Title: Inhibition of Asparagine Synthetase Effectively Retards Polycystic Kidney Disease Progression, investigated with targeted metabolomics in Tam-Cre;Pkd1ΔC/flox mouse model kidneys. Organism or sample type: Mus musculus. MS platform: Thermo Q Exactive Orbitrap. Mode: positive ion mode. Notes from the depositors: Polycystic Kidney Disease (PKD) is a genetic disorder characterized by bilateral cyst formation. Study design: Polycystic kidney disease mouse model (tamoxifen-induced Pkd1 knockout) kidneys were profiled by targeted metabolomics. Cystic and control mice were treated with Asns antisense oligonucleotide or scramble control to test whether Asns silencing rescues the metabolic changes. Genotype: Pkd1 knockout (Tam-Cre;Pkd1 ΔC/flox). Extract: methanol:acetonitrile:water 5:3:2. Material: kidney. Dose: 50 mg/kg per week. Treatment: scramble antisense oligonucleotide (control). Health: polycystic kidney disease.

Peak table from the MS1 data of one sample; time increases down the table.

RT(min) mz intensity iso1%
1.89 145.122 2.5e5 -
1.89 284.058 2.1e5 -
1.89 81.070 1.8e5 -
1.89 286.058 1.1e5 -
1.89 206.081 8.7e4 -
1.89 325.227 7.7e4 -
1.90 222.693 4.0e5 -
1.90 97.065 3.0e5 -
1.90 131.974 2.7e5 -
1.90 112.520 2.4e5 -
1.90 358.259 2.3e5 -
1.90 488.243 2.1e5 -
1.90 243.088 1.9e5 -
1.90 339.141 1.1e5 -
1.90 68.993 1.1e5 -
1.90 334.274 8.9e4 -
1.90 237.149 7.9e4 -
1.90 302.233 7.7e4 -
1.90 213.112 7.2e4 -
1.90 334.186 6.9e4 -
1.90 274.184 1.4e6 15
1.90 524.371 1.3e6 -
1.90 218.121 8.1e5 9
1.90 262.238 5.3e5 -
1.90 202.217 4.9e5 -
1.90 516.299 3.6e5 33
1.90 198.149 3.6e5 -
1.90 98.014 3.5e5 -
1.90 480.278 3.4e5 27
1.90 216.159 2.7e5 -
1.90 498.289 2.5e5 -
1.90 186.112 2.2e5 -
1.90 316.145 1.6e5 -
1.90 504.343 1.5e5 30
1.90 238.141 1.4e5 -
1.90 310.162 9.9e4 -
1.90 125.096 9.8e4 -
1.90 533.325 8.3e4 -
1.90 157.988 8.0e4 -
1.90 201.112 7.2e4 -
1.90 309.206 7.0e4 -
1.91 154.990 1.7e6 -
1.91 97.515 3.5e5 -
1.91 379.295 2.3e5 -
1.91 289.157 2.2e5 35
1.91 636.387 1.9e5 36
1.91 117.960 1.7e5 -
1.91 158.190 1.5e5 -
1.91 193.134 1.2e5 -
1.91 388.226 9.4e4 -
1.91 286.165 8.0e4 -
1.91 157.086 7.6e4 -
1.91 272.149 7.3e4 -
1.91 213.149 6.9e4 -
1.91 115.964 4.2e5 -
1.91 261.127 2.5e5 -
1.91 244.227 2.2e5 -
1.91 260.222 2.1e5 -
1.91 88.509 2.0e5 -
1.91 238.090 1.8e5 -
1.91 216.123 1.7e5 -
1.91 291.196 1.0e5 -
1.91 111.969 8.9e4 -
1.91 227.164 8.6e4 -
1.91 526.377 7.9e4 -
1.91 337.162 7.4e4 -
1.91 267.158 7.1e4 -
1.92 99.512 1.6e6 -
1.92 114.073 5.0e5 -
1.92 329.159 4.6e5 -
1.92 345.227 2.9e5 19
1.92 158.986 2.2e5 -
1.92 229.141 2.1e5 -
1.92 269.139 1.2e5 -
1.92 514.283 1.0e5 -
1.92 361.222 2.1e5 -
1.92 89.008 1.8e5 -
1.92 167.055 1.5e5 -
1.92 194.154 1.4e5 -
1.92 199.169 1.3e5 -
1.92 400.252 1.3e5 37
1.92 322.165 1.1e5 -
1.92 404.210 8.4e4 -
1.92 112.967 8.3e4 -
1.92 128.107 7.4e4 -
1.93 360.274 5.5e5 21
1.93 111.519 4.4e5 -
1.93 274.165 2.6e5 -
1.93 220.064 2.5e5 -
1.93 302.305 1.7e5 -
1.93 650.403 1.6e5 -
1.93 279.120 1.1e5 -
1.93 149.045 7.5e4 -
1.93 90.507 6.9e5 -
1.93 384.274 3.4e5 -
1.93 91.505 2.7e5 -
1.93 315.264 2.5e5 -
1.93 188.128 1.6e5 -
1.93 526.258 1.3e5 -
1.93 335.153 8.9e4 -
1.93 101.096 7.8e4 -
1.93 239.164 7.0e4 -
1.93 235.701 6.9e4 -
1.93 375.235 6.8e4 -
1.93 326.254 6.8e4 -
1.93 359.327 8.6e5 19
1.93 110.522 8.5e5 -
1.93 276.199 6.5e5 -
1.93 300.199 6.0e5 19
1.93 375.322 4.0e5 -
1.93 309.227 3.8e5 16
1.93 331.209 3.7e5 -
1.93 331.296 1.7e5 -
1.93 382.259 1.2e5 -
1.93 260.132 1.2e5 -
1.93 201.172 1.2e5 -
1.93 538.387 1.0e5 -
1.93 382.295 8.3e4 -
1.93 304.248 8.2e4 -
1.93 371.240 7.8e4 -
1.93 331.248 7.8e4 -
1.93 130.086 6.6e4 -
1.94 145.122 9.2e5 8
1.94 156.991 4.8e5 -
1.94 107.070 3.8e5 -
1.94 89.060 1.4e5 -
1.94 288.181 1.4e5 -
1.94 285.066 1.3e5 -
1.94 244.154 1.2e5 -
1.94 454.329 1.1e5 -
1.94 202.016 8.3e4 -
1.94 178.991 7.2e4 -
1.94 271.227 7.0e4 -
1.94 313.237 7.0e4 -
1.94 318.279 7.9e5 24
1.94 212.164 5.9e5 -
1.94 230.175 4.8e5 -
1.94 113.017 4.7e5 -
1.94 252.157 1.4e5 -
1.94 260.177 1.4e5 -
1.94 257.137 8.8e4 -
1.94 175.090 7.7e4 -
1.94 181.988 7.7e4 -
1.94 183.988 7.5e4 -
1.95 367.209 3.1e5 22
1.95 118.528 3.1e5 -
1.95 132.035 1.2e5 -
1.95 226.217 8.7e4 -
1.95 153.993 6.8e4 -
1.95 313.285 4.6e5 -
1.95 327.217 2.7e5 -
1.95 119.014 2.1e5 -
1.95 211.169 1.9e5 -
1.95 570.356 1.6e5 -
1.95 207.159 1.5e5 -
1.95 251.161 1.2e5 -
1.95 347.222 9.2e4 -
1.95 242.175 8.2e4 -
1.95 401.217 8.2e4 -
1.96 109.522 5.3e5 -
1.96 207.018 2.5e5 -
1.96 349.258 1.3e5 -
1.96 378.242 1.1e5 -
1.96 408.257 9.9e4 -
1.96 153.127 7.7e4 -
1.96 268.063 7.4e4 -
1.96 342.264 6.5e5 23
1.96 386.290 4.9e5 32
1.96 242.121 2.0e5 -
1.96 349.237 1.6e5 -
1.96 415.202 1.4e5 -
1.96 124.087 1.3e5 -
1.96 152.995 1.2e5 -
1.96 101.509 1.0e5 -
1.96 155.993 8.8e4 -
1.96 233.078 8.6e4 -
1.97 232.137 1.6e6 9
1.97 183.078 6.9e5 -
1.97 482.324 3.4e5 28
1.97 528.274 1.9e5 -
1.97 195.993 1.8e5 -
1.97 143.107 1.5e5 -
1.97 550.387 1.3e5 -
1.97 271.274 1.1e5 -
1.97 179.064 1.1e5 -
1.97 205.060 9.4e4 -
1.97 197.117 7.3e4 -
1.97 290.269 1.5e6 15
1.97 302.215 8.4e5 16
1.97 216.196 3.5e5 -
1.97 419.249 3.1e5 -
1.97 431.249 2.9e5 -
1.97 110.520 2.4e5 -
1.97 240.232 2.2e5 -
1.97 316.285 2.1e5 -
1.97 318.300 1.5e5 -
1.97 119.528 1.2e5 -
1.97 492.816 1.1e5 -
1.97 433.265 1.1e5 -
1.97 129.128 9.7e4 -
